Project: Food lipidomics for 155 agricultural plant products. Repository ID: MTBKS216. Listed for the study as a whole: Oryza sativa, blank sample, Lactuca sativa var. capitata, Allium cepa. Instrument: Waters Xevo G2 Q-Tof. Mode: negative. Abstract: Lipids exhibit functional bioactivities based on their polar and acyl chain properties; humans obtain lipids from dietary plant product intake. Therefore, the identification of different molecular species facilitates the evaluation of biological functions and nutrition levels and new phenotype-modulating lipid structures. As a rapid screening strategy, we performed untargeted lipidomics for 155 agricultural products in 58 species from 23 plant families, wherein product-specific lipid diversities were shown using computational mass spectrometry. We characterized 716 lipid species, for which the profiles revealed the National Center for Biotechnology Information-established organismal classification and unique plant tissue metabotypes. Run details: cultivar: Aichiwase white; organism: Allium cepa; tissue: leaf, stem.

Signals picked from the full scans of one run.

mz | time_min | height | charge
206.974 | 1.17 | 3.2e2 | -
263.889 | 1.18 | 3.8e2 | -
669.454 | 1.18 | 5.1e2 | -
261.895 | 1.18 | 4.4e2 | -
106.039 | 1.18 | 3.5e2 | -
162.839 | 1.19 | 3.5e2 | -
102.951 | 1.19 | 2.7e2 | -
132.868 | 1.19 | 3.0e2 | -
187.863 | 1.19 | 2.5e2 | -
182.833 | 1.20 | 2.5e2 | -
341.052 | 1.20 | 5.4e2 | -
210.953 | 1.20 | 4.2e2 | -
259.819 | 1.20 | 2.3e2 | -
353.198 | 1.21 | 2.3e2 | -
721.364 | 1.22 | 6.4e2 | 1
106.040 | 1.22 | 3.3e2 | -
199.805 | 1.22 | 4.6e2 | -
125.873 | 1.22 | 3.1e2 | -
256.956 | 1.22 | 2.8e2 | -
241.219 | 1.22 | 2.2e2 | -
142.883 | 1.23 | 2.1e2 | -
252.998 | 1.23 | 3.5e2 | -
263.894 | 1.23 | 2.2e2 | -
137.034 | 1.23 | 2.1e2 | -
160.839 | 1.23 | 3.3e2 | -
146.964 | 1.23 | 2.3e2 | -
303.938 | 1.24 | 5.4e2 | -
675.360 | 1.25 | 2.6e2 | -
134.868 | 1.25 | 2.1e2 | -
100.933 | 1.25 | 8.1e2 | -
261.891 | 1.25 | 4.3e2 | -
311.167 | 1.26 | 5.8e2 | -
144.882 | 1.26 | 5.4e2 | -
137.007 | 1.26 | 3.7e2 | -
197.808 | 1.26 | 4.9e2 | -
210.953 | 1.26 | 4.5e2 | -
210.948 | 1.27 | 6.5e2 | -
305.937 | 1.27 | 2.2e2 | -
311.169 | 1.27 | 7.8e2 | -
158.974 | 1.27 | 6.0e2 | -
134.033 | 1.27 | 3.2e2 | -
341.051 | 1.28 | 2.1e2 | -
195.809 | 1.28 | 6.0e2 | -
132.868 | 1.28 | 2.4e2 | -
259.815 | 1.28 | 2.3e2 | -
106.039 | 1.30 | 2.2e2 | -
134.864 | 1.30 | 2.1e2 | -
223.838 | 1.31 | 4.2e2 | -
320.719 | 1.31 | 3.0e2 | -
189.859 | 1.31 | 4.7e2 | -
162.840 | 1.31 | 4.2e2 | -
671.468 | 1.31 | 3.2e2 | -
255.819 | 1.32 | 5.3e2 | -
252.990 | 1.32 | 2.4e2 | -
195.807 | 1.33 | 5.3e2 | -
299.867 | 1.33 | 3.3e2 | -
178.980 | 1.33 | 2.0e2 | -
252.996 | 1.33 | 3.2e2 | -
144.884 | 1.34 | 2.2e2 | -
159.976 | 1.34 | 4.3e2 | -
297.868 | 1.34 | 3.4e2 | -
322.718 | 1.34 | 2.8e2 | -
127.871 | 1.34 | 2.3e2 | -
199.807 | 1.34 | 2.2e2 | -
675.353 | 1.34 | 2.1e2 | -
255.820 | 1.35 | 3.7e2 | -
106.042 | 1.35 | 3.2e2 | -
341.048 | 1.35 | 2.5e2 | -
223.845 | 1.35 | 2.2e2 | -
261.892 | 1.36 | 6.5e2 | -
210.952 | 1.36 | 4.5e2 | -
322.711 | 1.36 | 5.0e2 | -
158.975 | 1.36 | 4.6e2 | -
142.882 | 1.37 | 5.2e2 | -
187.859 | 1.38 | 3.0e2 | -
255.826 | 1.38 | 6.0e2 | -
507.276 | 1.39 | 5.6e2 | -
195.808 | 1.39 | 3.3e2 | -
206.974 | 1.39 | 4.3e2 | -
263.890 | 1.39 | 3.9e2 | -
320.714 | 1.39 | 5.0e2 | -
144.874 | 1.39 | 4.1e2 | -
223.842 | 1.39 | 2.1e2 | -
399.925 | 1.39 | 2.1e2 | -
174.956 | 1.40 | 2.2e2 | -
305.931 | 1.40 | 2.3e2 | -
106.041 | 1.40 | 2.2e2 | -
160.839 | 1.41 | 3.6e2 | -
178.976 | 1.41 | 2.6e2 | -
324.718 | 1.41 | 2.5e2 | -
137.009 | 1.42 | 2.5e2 | -
303.941 | 1.42 | 5.1e2 | -
339.919 | 1.42 | 2.2e2 | -
195.812 | 1.43 | 4.2e2 | -
255.820 | 1.44 | 5.9e2 | -
261.893 | 1.44 | 4.2e2 | -
160.846 | 1.44 | 2.5e2 | -
109.040 | 1.45 | 7.7e2 | -
197.809 | 1.45 | 5.2e2 | -
162.838 | 1.45 | 3.7e2 | -
507.271 | 1.45 | 6.5e2 | -
399.930 | 1.45 | 3.4e2 | -
513.311 | 1.46 | 7.2e2 | -
255.825 | 1.46 | 4.6e2 | -
298.995 | 1.46 | 3.1e2 | -
199.807 | 1.46 | 2.3e2 | -
322.715 | 1.47 | 3.9e2 | -
576.312 | 1.47 | 2.5e2 | -
295.223 | 1.48 | 4.4e2 | -
514.309 | 1.48 | 2.4e2 | -
144.884 | 1.48 | 2.0e2 | -
132.867 | 1.49 | 4.6e2 | -
144.879 | 1.49 | 2.7e2 | -
182.836 | 1.49 | 2.3e2 | -
158.974 | 1.49 | 5.7e2 | -
513.305 | 1.49 | 5.3e2 | -
555.285 | 1.49 | 2.5e2 | -
549.282 | 1.49 | 5.6e2 | -
206.971 | 1.49 | 4.2e2 | -
696.480 | 1.49 | 3.8e2 | -
257.819 | 1.50 | 3.5e2 | -
220.843 | 1.50 | 2.7e2 | -
174.958 | 1.50 | 2.3e2 | -
362.294 | 1.51 | 5.6e2 | -
162.840 | 1.51 | 3.0e2 | -
134.865 | 1.51 | 2.3e2 | -
137.009 | 1.51 | 3.8e2 | -
261.892 | 1.52 | 4.1e2 | -
666.066 | 1.53 | 5.8e2 | -
160.841 | 1.53 | 3.9e2 | -
199.799 | 1.54 | 2.5e2 | -
732.376 | 1.54 | 2.2e2 | -
144.882 | 1.54 | 3.7e2 | -
255.821 | 1.54 | 5.4e2 | -
223.838 | 1.54 | 2.5e2 | -
549.277 | 1.55 | 2.2e2 | -
132.869 | 1.55 | 2.0e2 | -
221.843 | 1.56 | 7.0e2 | -
303.940 | 1.56 | 2.3e2 | -
297.871 | 1.56 | 3.6e2 | -
197.805 | 1.56 | 3.5e2 | -
695.471 | 1.56 | 2.5e2 | -
549.289 | 1.57 | 2.6e2 | -
299.868 | 1.57 | 3.0e2 | -
195.809 | 1.57 | 4.0e2 | -
667.058 | 1.57 | 2.4e2 | -
560.318 | 1.57 | 2.4e2 | -
483.272 | 1.58 | 6.4e2 | -
142.880 | 1.58 | 3.9e2 | -
134.863 | 1.58 | 2.7e2 | -
513.302 | 1.58 | 2.4e2 | -
303.939 | 1.59 | 5.4e2 | -
671.458 | 1.59 | 5.1e2 | -
199.804 | 1.59 | 5.1e2 | -
255.825 | 1.59 | 4.7e2 | -
169.877 | 1.59 | 2.2e2 | -
666.067 | 1.60 | 7.5e2 | -
210.950 | 1.60 | 4.7e2 | -
559.316 | 1.60 | 3.8e2 | -
160.843 | 1.60 | 3.6e2 | -
137.011 | 1.60 | 2.3e2 | -
320.718 | 1.61 | 3.3e2 | -
257.820 | 1.62 | 4.5e2 | -
206.970 | 1.62 | 4.4e2 | -
564.331 | 1.62 | 5.8e2 | -
255.820 | 1.64 | 6.8e2 | -
102.947 | 1.64 | 2.3e2 | -
297.876 | 1.64 | 2.2e2 | -
197.808 | 1.65 | 5.0e2 | -
667.070 | 1.65 | 3.7e2 | -
671.464 | 1.65 | 4.9e2 | -
142.882 | 1.65 | 4.4e2 | -
210.950 | 1.66 | 4.5e2 | -
322.707 | 1.66 | 3.7e2 | -
337.206 | 1.66 | 2.3e2 | -
134.866 | 1.66 | 2.1e2 | -
223.837 | 1.67 | 4.1e2 | -
101.934 | 1.67 | 3.5e2 | -
303.941 | 1.67 | 3.1e2 | -
476.272 | 1.67 | 7.6e2 | -
320.714 | 1.67 | 4.5e2 | -
297.869 | 1.67 | 2.7e2 | -
220.843 | 1.67 | 2.2e2 | -
257.821 | 1.68 | 4.1e2 | -
160.846 | 1.70 | 3.2e2 | -
303.936 | 1.70 | 2.6e2 | -
695.462 | 1.70 | 3.3e2 | -
255.823 | 1.71 | 4.3e2 | -
132.869 | 1.72 | 2.2e2 | -
122.032 | 1.72 | 4.2e2 | -
160.842 | 1.73 | 3.4e2 | -
299.867 | 1.73 | 3.2e2 | -
263.892 | 1.73 | 4.6e2 | -
305.938 | 1.73 | 2.1e2 | -
144.926 | 1.74 | 2.6e2 | -
255.820 | 1.75 | 7.4e2 | -
123.056 | 1.75 | 3.2e2 | -
136.052 | 1.76 | 3.9e2 | -
646.130 | 1.79 | 3.4e2 | -
160.845 | 1.79 | 2.8e2 | -
261.890 | 1.80 | 4.9e2 | -
144.879 | 1.81 | 3.8e2 | -
320.720 | 1.81 | 2.6e2 | -
134.866 | 1.82 | 3.1e2 | -
142.885 | 1.82 | 2.3e2 | -
257.820 | 1.82 | 4.8e2 | -
130.040 | 1.82 | 2.8e2 | -
263.891 | 1.83 | 3.2e2 | -
672.464 | 1.83 | 2.1e2 | -
767.438 | 1.84 | 3.0e2 | 1
716.379 | 1.84 | 2.5e2 | -
261.894 | 1.85 | 5.7e2 | -
344.279 | 1.85 | 2.9e2 | -
180.840 | 1.86 | 7.8e2 | -
195.810 | 1.86 | 6.1e2 | -
695.470 | 1.86 | 3.7e2 | -
144.882 | 1.86 | 3.4e2 | -
767.416 | 1.86 | 2.4e2 | -
106.040 | 1.86 | 2.3e2 | -
613.234 | 1.87 | 4.3e2 | -
299.868 | 1.88 | 2.1e2 | -
167.876 | 1.88 | 2.0e2 | -
669.439 | 1.88 | 2.6e2 | -
257.820 | 1.88 | 5.4e2 | -
485.276 | 1.89 | 4.2e2 | -
865.497 | 1.89 | 2.7e2 | 1
144.926 | 1.89 | 2.7e2 | -
452.275 | 1.89 | 4.0e2 | -
683.405 | 1.89 | 2.0e2 | -
257.817 | 1.90 | 4.4e2 | -
540.332 | 1.90 | 4.9e2 | -
322.715 | 1.90 | 4.5e2 | -
197.808 | 1.90 | 7.4e2 | -
671.466 | 1.90 | 4.2e2 | -
142.881 | 1.90 | 3.6e2 | -
255.821 | 1.91 | 5.5e2 | -
540.326 | 1.91 | 4.8e2 | -
158.975 | 1.92 | 7.9e2 | -
137.010 | 1.92 | 3.1e2 | -
134.863 | 1.93 | 2.5e2 | -
223.845 | 1.93 | 2.2e2 | -
695.463 | 1.93 | 4.7e2 | -
162.840 | 1.93 | 3.1e2 | -
322.721 | 1.93 | 2.5e2 | -
257.822 | 1.94 | 5.8e2 | -
672.465 | 1.94 | 3.6e2 | -
297.865 | 1.94 | 3.0e2 | -
223.839 | 1.95 | 4.1e2 | -
144.926 | 1.96 | 2.2e2 | -
255.825 | 1.96 | 3.8e2 | -
399.929 | 1.96 | 2.2e2 | -
158.973 | 1.97 | 7.4e2 | -
322.716 | 1.97 | 3.7e2 | -
695.468 | 1.97 | 2.8e2 | -
691.441 | 1.97 | 2.8e2 | -
303.940 | 1.98 | 3.5e2 | -
210.953 | 1.98 | 2.7e2 | -
115.920 | 1.98 | 2.1e2 | -
199.803 | 1.99 | 3.5e2 | -
124.052 | 1.99 | 2.7e2 | -
132.869 | 1.99 | 2.5e2 | -
652.419 | 1.99 | 4.0e2 | -
299.868 | 1.99 | 4.0e2 | -
255.822 | 2.00 | 6.7e2 | -
297.869 | 2.00 | 3.1e2 | -
320.721 | 2.00 | 2.9e2 | -
693.465 | 2.00 | 2.5e2 | -
144.877 | 2.01 | 3.1e2 | -
322.713 | 2.01 | 3.7e2 | -
160.840 | 2.01 | 2.3e2 | -
703.370 | 2.01 | 2.1e2 | -
714.415 | 2.01 | 3.5e2 | -
696.449 | 2.01 | 2.2e2 | -
725.404 | 2.01 | 2.2e2 | -
158.976 | 2.02 | 8.4e2 | -
144.926 | 2.02 | 2.1e2 | -
671.460 | 2.03 | 4.5e2 | -
674.413 | 2.03 | 3.3e2 | -
713.413 | 2.04 | 7.4e2 | -
782.442 | 2.04 | 4.7e2 | -
409.260 | 2.04 | 2.1e2 | -
187.938 | 2.04 | 5.3e2 | -
715.410 | 2.04 | 3.0e2 | -
259.812 | 2.04 | 2.9e2 | -
162.837 | 2.05 | 5.4e2 | -
144.922 | 2.05 | 3.0e2 | -
261.888 | 2.06 | 5.9e2 | -
447.276 | 2.06 | 5.2e2 | -
915.489 | 2.06 | 4.7e2 | -
714.424 | 2.06 | 3.0e2 | -
197.805 | 2.07 | 6.2e2 | -
257.818 | 2.07 | 5.0e2 | -
771.395 | 2.07 | 3.8e2 | -
725.415 | 2.07 | 2.8e2 | -
672.483 | 2.07 | 2.2e2 | -
773.417 | 2.07 | 2.0e2 | -
781.450 | 2.07 | 5.8e2 | -
210.952 | 2.07 | 2.7e2 | -
109.040 | 2.08 | 7.9e2 | -
199.801 | 2.08 | 3.4e2 | -
695.463 | 2.08 | 4.9e2 | -
144.880 | 2.08 | 3.2e2 | -
116.928 | 2.08 | 2.6e2 | -
341.047 | 2.09 | 2.5e2 | -
669.449 | 2.11 | 2.4e2 | -
144.884 | 2.11 | 3.1e2 | -
160.846 | 2.11 | 2.4e2 | -
851.529 | 2.11 | 2.6e2 | -
199.806 | 2.12 | 3.7e2 | -
263.892 | 2.12 | 3.0e2 | -
123.058 | 2.12 | 2.8e2 | -
662.335 | 2.12 | 3.1e2 | -
805.504 | 2.12 | 3.1e2 | -
195.810 | 2.13 | 6.9e2 | -
851.508 | 2.13 | 5.9e2 | -
223.842 | 2.13 | 2.8e2 | -
695.439 | 2.14 | 3.1e2 | -
662.345 | 2.15 | 5.6e2 | -
600.349 | 2.16 | 6.0e2 | -
671.460 | 2.16 | 4.1e2 | -
261.893 | 2.18 | 3.2e2 | -
401.089 | 2.20 | 5.1e2 | -
651.414 | 2.20 | 2.4e2 | -
672.476 | 2.20 | 2.3e2 | -
158.976 | 2.22 | 8.1e2 | -
195.813 | 2.22 | 4.8e2 | -
735.427 | 2.22 | 2.3e2 | -
144.883 | 2.22 | 3.8e2 | -
399.928 | 2.22 | 2.8e2 | -
101.935 | 2.22 | 2.6e2 | -
197.808 | 2.24 | 5.5e2 | -
669.454 | 2.24 | 2.6e2 | -
865.498 | 2.24 | 2.2e2 | -
252.993 | 2.24 | 2.5e2 | -
322.713 | 2.25 | 4.9e2 | -
106.041 | 2.25 | 2.6e2 | -
748.470 | 2.25 | 3.1e2 | -
297.871 | 2.25 | 2.3e2 | -
142.883 | 2.26 | 4.9e2 | -
259.814 | 2.26 | 2.0e2 | -
669.442 | 2.26 | 6.3e2 | -
672.462 | 2.26 | 2.4e2 | -
144.879 | 2.27 | 3.4e2 | -
741.437 | 2.27 | 2.7e2 | -
324.715 | 2.27 | 2.1e2 | -
220.850 | 2.28 | 2.7e2 | -
787.466 | 2.28 | 2.3e2 | -
144.923 | 2.28 | 2.2e2 | -
661.425 | 2.29 | 6.1e2 | -
671.471 | 2.29 | 4.4e2 | -
812.510 | 2.30 | 6.7e2 | 1
746.436 | 2.30 | 2.2e2 | -
673.476 | 2.31 | 2.6e2 | -
223.839 | 2.31 | 2.4e2 | -
160.846 | 2.31 | 2.3e2 | -
773.458 | 2.31 | 4.9e2 | -
745.417 | 2.32 | 4.3e2 | -
136.046 | 2.32 | 3.4e2 | -
101.932 | 2.32 | 2.6e2 | -
867.423 | 2.32 | 4.5e2 | -
182.840 | 2.32 | 3.4e2 | -
591.263 | 2.32 | 3.0e2 | -
805.400 | 2.32 | 2.8e2 | -
757.410 | 2.32 | 2.7e2 | -
868.418 | 2.33 | 7.0e2 | -
257.820 | 2.33 | 5.6e2 | -
322.714 | 2.33 | 4.4e2 | -
263.891 | 2.33 | 2.8e2 | -
805.416 | 2.33 | 2.6e2 | -
195.814 | 2.33 | 7.4e2 | -
743.410 | 2.33 | 7.4e2 | -
137.010 | 2.33 | 3.9e2 | -
116.927 | 2.33 | 2.1e2 | -
744.421 | 2.33 | 7.3e2 | -
144.884 | 2.33 | 5.3e2 | -
676.416 | 2.33 | 5.3e2 | -
299.867 | 2.33 | 2.7e2 | -
812.503 | 2.34 | 2.5e2 | -
136.054 | 2.34 | 2.3e2 | -
772.472 | 2.34 | 5.0e2 | -
99.927 | 2.34 | 3.9e2 | -
756.463 | 2.34 | 2.2e2 | -
658.410 | 2.35 | 8.2e2 | -
223.834 | 2.35 | 2.4e2 | -
162.840 | 2.35 | 3.2e2 | -
109.040 | 2.36 | 6.8e2 | -
377.146 | 2.36 | 6.2e2 | -
406.147 | 2.36 | 3.3e2 | -
396.121 | 2.36 | 2.7e2 | -
672.471 | 2.36 | 2.0e2 | -
255.825 | 2.36 | 5.6e2 | -
755.416 | 2.36 | 5.3e2 | -
1013.570 | 2.36 | 2.4e2 | -
660.418 | 2.37 | 3.1e2 | -
144.922 | 2.37 | 2.5e2 | -
407.137 | 2.37 | 2.0e2 | -
159.982 | 2.38 | 2.1e2 | -
406.142 | 2.38 | 3.0e2 | -
134.894 | 2.38 | 2.1e2 | -
195.811 | 2.39 | 6.7e2 | -
